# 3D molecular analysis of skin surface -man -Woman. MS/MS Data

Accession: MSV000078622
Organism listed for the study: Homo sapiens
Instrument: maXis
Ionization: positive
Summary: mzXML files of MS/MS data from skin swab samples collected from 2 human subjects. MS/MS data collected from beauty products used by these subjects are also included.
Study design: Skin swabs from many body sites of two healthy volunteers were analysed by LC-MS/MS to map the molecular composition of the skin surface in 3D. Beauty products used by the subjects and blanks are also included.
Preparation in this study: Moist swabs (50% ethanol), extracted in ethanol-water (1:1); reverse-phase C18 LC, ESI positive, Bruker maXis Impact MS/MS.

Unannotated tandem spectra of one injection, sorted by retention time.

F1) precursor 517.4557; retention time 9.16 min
large [above 33% of base peak]: 106.8563 152.0442 158.9688 174.9400 226.9501 233.1170 242.9200 244.1185 270.9864 271.9797 289.1313 310.9125 311.9238 315.0041 316.9373 347.1273 379.9072 387.2567 389.1659 403.9726 404.8975 411.1184 430.9344 449.2452 514.4143 514.8038 515.2961 515.3567.

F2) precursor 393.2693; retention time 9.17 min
large [above 33% of base peak]: 147.1166 174.2065 226.9602 237.7901 279.1536 305.1749 327.8188 354.1840 373.2083 390.8320 391.1131 391.1782 391.3002. small [below 8%]: 354.0043.

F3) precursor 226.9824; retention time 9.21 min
large [above 33% of base peak]: 80.0565 90.9786 106.0700 123.0022 158.9644 173.1180 184.9886 185.1050 186.1106 194.0851 197.1056 199.1207 202.0373. medium [8-33%]: 187.1272 190.2183 196.1000 225.0722.

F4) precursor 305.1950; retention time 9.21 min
large [above 33% of base peak]: 99.0448 172.0075 175.9388 205.1431 213.2642 216.9001 231.0819 236.1148 237.0421 257.2415 287.1218 303.1019.

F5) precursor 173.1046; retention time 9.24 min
large [above 33% of base peak]: 159.0943 160.1174 160.9695 171.0720.

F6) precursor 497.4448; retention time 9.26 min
large [above 33% of base peak]: 226.9535. medium [8-33%]: 158.9657 171.0591 175.0401 187.1437 200.0626 243.0442 255.9286 294.9323 362.9430 390.2111 430.9141 454.8593 455.3050 475.2917 495.2297. small [below 8%]: 165.0494 222.9342 363.9759 490.8421 495.3400.

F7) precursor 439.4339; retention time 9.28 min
large [above 33% of base peak]: 437.2343. medium [8-33%]: 102.0354 154.1689 173.1864 218.7678 257.0756 294.7441 307.3652 336.9638 397.2820 401.2259 410.3644 421.2663 423.6874 432.1993 437.1547 437.2814 437.3230 437.3522 437.3813.

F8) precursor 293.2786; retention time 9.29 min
large [above 33% of base peak]: 160.1335. medium [8-33%]: 122.0969 132.1703 140.1083 141.1167 142.1254 157.9920 158.1246 158.9644 182.0828 182.8945 186.1595 187.7974 226.9511 229.1171 273.2199 274.2190 291.1276 291.1868. small [below 8%]: 108.1229 129.9744 158.9864 162.1202.

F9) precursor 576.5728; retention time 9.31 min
large [above 33% of base peak]: 150.8148 252.8718 270.9774 281.9359 303.9417 305.0910 307.0089 326.3896 350.1843 365.1451 370.9893 406.2145 407.1374 407.1976 437.2491 481.6622 488.9472 493.1712 493.2419 506.0686 551.7068 552.0434 563.4846 573.4020 573.7863 573.8273 574.3965 574.7733.

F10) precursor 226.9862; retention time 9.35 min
large [above 33% of base peak]: 107.0638 144.9688 158.9632 170.0786 171.0947 196.1020 211.1272 225.1146. medium [8-33%]: 183.0957 207.9361.

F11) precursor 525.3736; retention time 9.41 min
large [above 33% of base peak]: 204.8400 226.9529 252.8808 277.1450 290.1902 315.0086 338.8169 347.0964 352.8024 353.2510 385.9487 388.8585 423.3541 449.1888 456.8420 459.2899 461.3048 471.1301 480.1909 481.6789 490.4390 496.2594 499.6071 499.8384 508.4742 522.5961 523.3183 523.5956.

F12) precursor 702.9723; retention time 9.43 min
large [above 33% of base peak]: 90.9808 143.1897 226.9521 294.9312 362.9281 363.9351 430.9149 498.9025 693.4340. medium [8-33%]: 158.9619 204.0696 228.9568 258.1351 299.9963 359.8638 414.2256 428.1703 431.0655 432.9927 521.8965 568.1281 612.0264 634.8849 658.4770 699.4122 699.9462 700.4464 700.7887.

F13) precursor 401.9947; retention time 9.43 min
large [above 33% of base peak]: 165.0130 203.7855 242.9162 265.9641 270.9922 271.1199 285.2663 333.9999 399.3140 400.2820. medium [8-33%]: 128.8242 199.9887 200.8563 226.9441 227.9584 268.9652 311.2872 333.7382 335.1864 337.1637 337.3318 337.7047 399.1430 399.2067 400.2051.

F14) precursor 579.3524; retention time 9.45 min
large [above 33% of base peak]: 164.9213 198.2395 200.9575 201.1721 210.9232 243.9436 287.1411 309.9930 372.9651 576.3733 576.8781. medium [8-33%]: 238.9075 242.9283 256.9599 263.2397 265.9681 270.9724 310.9817 369.8973 372.9113 463.2001 466.2112 483.2218 576.4284 576.5723 577.2939 577.4661 579.3494.

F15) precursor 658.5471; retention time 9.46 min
large [above 33% of base peak]: 200.9493 226.9545 227.2108 270.9793 303.1197 313.2878 340.9078 348.7629 380.2241 507.1965 539.3907 552.2951 594.9238 612.8484 614.0214 616.9733 620.9285 624.8565 651.3176 654.7497 654.8362 655.3557 655.3992 655.4717 655.9886 656.3575 656.4764 656.9255.

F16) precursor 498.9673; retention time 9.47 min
large [above 33% of base peak]: 226.9523. medium [8-33%]: 97.1055 158.9666 159.9682 160.1991 227.9589 261.1260 276.9230 294.9434 362.9284 363.9248 371.1035 375.0889 386.8482 425.1039 428.9401 430.9077 431.9155 447.9539 461.2448 479.4673 496.2637 496.3182 497.2307 497.3336 497.3724 497.4178. small [below 8%]: 491.3646.

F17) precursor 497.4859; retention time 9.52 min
large [above 33% of base peak]: 226.9524. medium [8-33%]: 114.0888 147.1161 156.0617 158.9644 227.9555 294.9394 310.2349 315.1925 345.1384 362.9309 364.9355 365.0914 375.2049 395.1659 428.2279 430.9126 459.7594 484.8679 485.6613 491.2592 495.2961 495.3308. small [below 8%]: 135.0054 162.9568 243.9655 277.8943 293.9479.

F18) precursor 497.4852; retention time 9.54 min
large [above 33% of base peak]: 226.9527. medium [8-33%]: 135.0610 158.9660 294.9388 362.9270 495.2884 495.8258. small [below 8%]: 125.0204 139.9394 153.1056 160.0314 162.0489 173.0787 226.2523 228.9616 269.0796 293.8935 303.0612 332.0865 338.0523 373.2883 413.7845 427.1254 458.7449 494.2321 494.5550 495.2170 495.3958.

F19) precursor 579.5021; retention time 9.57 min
large [above 33% of base peak]: 104.0895 110.9717 113.9892 210.9314 211.8484 270.9802 286.9597 293.0997 299.0155 306.9151 307.9757 309.9937 328.9363 377.9742 378.8993 379.9070 447.9090 487.3519 488.0593 489.0665 510.3347 511.9137 513.3011 514.1310 557.8633 563.4720 564.1287 566.0064.

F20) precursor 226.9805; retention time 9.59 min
large [above 33% of base peak]: 140.9986 158.9673 184.0830 184.9831 185.1130 197.0986 197.1237 225.1228. medium [8-33%]: 146.1479 160.9694 163.9696 200.1552.

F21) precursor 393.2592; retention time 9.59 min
large [above 33% of base peak]: 120.9869 158.9662 194.0794 226.9590 243.9412 245.1111 245.2357 255.1744 325.1438 349.2248 386.0515 388.6713. medium [8-33%]: 332.1849.

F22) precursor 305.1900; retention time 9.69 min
large [above 33% of base peak]: 120.8429 135.0039 162.1004 194.1051 235.0314 257.8586 259.1190 262.1384 289.1153 289.1491 303.1043. medium [8-33%]: 303.1355.

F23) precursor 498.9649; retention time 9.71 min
large [above 33% of base peak]: 226.9506. medium [8-33%]: 123.0533 153.9396 168.1110 224.9952 227.9566 294.9474 362.9246 429.3262 429.9695 496.3378 497.2380 497.4280. small [below 8%]: 90.9769 117.1011 158.9642 270.9805 274.9978 286.1759 289.1422 320.8608 430.9273 431.9150 447.7126 458.9431 494.9867 495.8015 496.4308.

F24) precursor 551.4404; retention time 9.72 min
large [above 33% of base peak]: 130.1222 135.0108 144.9961 165.0164 226.9474 243.9388 279.2242 294.2737 301.2054 310.9098 332.1062 363.1532 415.9384 455.3313 481.2649 482.2977 485.2912 487.0022 497.4466 498.4323 533.8351 538.5531 548.3028 548.8527 549.3104. medium [8-33%]: 132.9312 483.3470 549.4449.

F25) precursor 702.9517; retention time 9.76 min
large [above 33% of base peak]: 226.9531 566.8900 699.5789 700.5763. medium [8-33%]: 135.0062 162.0471 227.9554 270.9768 287.9121 294.9363 323.1246 430.9163 446.8795 498.9039 516.8298 531.3649 567.0457 567.8846 568.8914 632.8086 636.5079 668.9635 682.1138 682.4471 699.0414 701.0560 701.2299 701.3945.

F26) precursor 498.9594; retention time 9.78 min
large [above 33% of base peak]: 226.9516. medium [8-33%]: 157.0383 158.9682 181.9811 227.9571 294.9352 299.9461 320.8678 321.1815 325.0442 362.9222 376.0860 430.9064 463.2796 496.3153 497.2655 497.4064. small [below 8%]: 143.1308 295.9347 296.0100 296.9830 345.0403 392.9441 409.9138 456.8481 461.1536 464.2437 496.2755.

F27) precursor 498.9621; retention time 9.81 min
large [above 33% of base peak]: 226.9535. medium [8-33%]: 158.9640 173.0584 227.9549 496.4034 497.1931. small [below 8%]: 174.1096 195.9916 227.2239 228.9528 230.1878 262.9504 265.9564 294.9393 332.0986 362.9257 372.2908 388.8402 409.1123 431.9187 432.6674 441.7997 455.3096 496.2522 496.2885 496.3195 497.2351 497.3883.

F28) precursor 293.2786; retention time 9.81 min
large [above 33% of base peak]: 158.9631 160.1333 273.2185 291.1211. medium [8-33%]: 145.0990 158.0222 159.9792 160.1075 161.1417 162.1432 186.0892 226.9503 261.1596 274.2161 293.2770.

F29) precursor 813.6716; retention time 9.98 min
large [above 33% of base peak]: 129.9880 226.9525 266.7613 269.1389 270.9776 362.9225 678.0445 743.3725 759.5116 777.1214 796.7686 809.5027 810.3452 811.2114 811.5162 811.5739. medium [8-33%]: 158.9668 247.0432 265.9546 306.9084 313.1620 389.1581 431.9263 440.8878 762.8547 794.8489 797.2966 810.2075.

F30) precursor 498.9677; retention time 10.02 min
large [above 33% of base peak]: 162.0493 184.8886 226.9507 294.9385 362.9327 491.0538. medium [8-33%]: 185.2405 226.0406 228.8673 230.9248 252.8661 320.8674 371.1589 382.0552 393.1842 397.1712 453.0365. small [below 8%]: 94.9302 497.3481.

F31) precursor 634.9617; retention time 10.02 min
large [above 33% of base peak]: 226.9496 362.9244 430.9143. medium [8-33%]: 90.9768 163.0336 165.0110 204.0845 227.2747 270.9768 294.9329 324.9004 366.1200 371.1665 375.1562 430.9438 431.9680 454.0365 498.8979 570.3232 605.9008 626.0881 630.4670 632.0867 633.1327 633.4581.

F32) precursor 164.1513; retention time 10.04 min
large [above 33% of base peak]: 120.0806 128.9558 135.0893 162.1255.

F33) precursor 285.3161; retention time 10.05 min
large [above 33% of base peak]: 115.0732 120.0041 123.1214 137.1365 150.0123 161.1413 164.8908 177.1682 199.0281 215.0550 270.1061. medium [8-33%]: 264.3070.

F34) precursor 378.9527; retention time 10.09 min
large [above 33% of base peak]: 106.8872 148.9904 152.0908 214.8886 242.9253 244.9212 257.0022 375.9232. medium [8-33%]: 174.9400 225.0274 241.0011 243.9382 257.9504 335.9382 377.0776 377.1703. small [below 8%]: 120.0455 153.1675 371.7721.

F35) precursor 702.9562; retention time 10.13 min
large [above 33% of base peak]: 158.9685 226.9528 430.9145 566.8921 634.8757. medium [8-33%]: 120.0022 227.9625 229.9797 242.9267 247.0250 255.9815 259.9297 318.9141 333.9070 352.8979 362.9332 385.2789 430.8156 498.9005 500.9362 527.9530 559.3250 565.1091 566.9885 662.5303 698.9919 700.4235 701.4326.
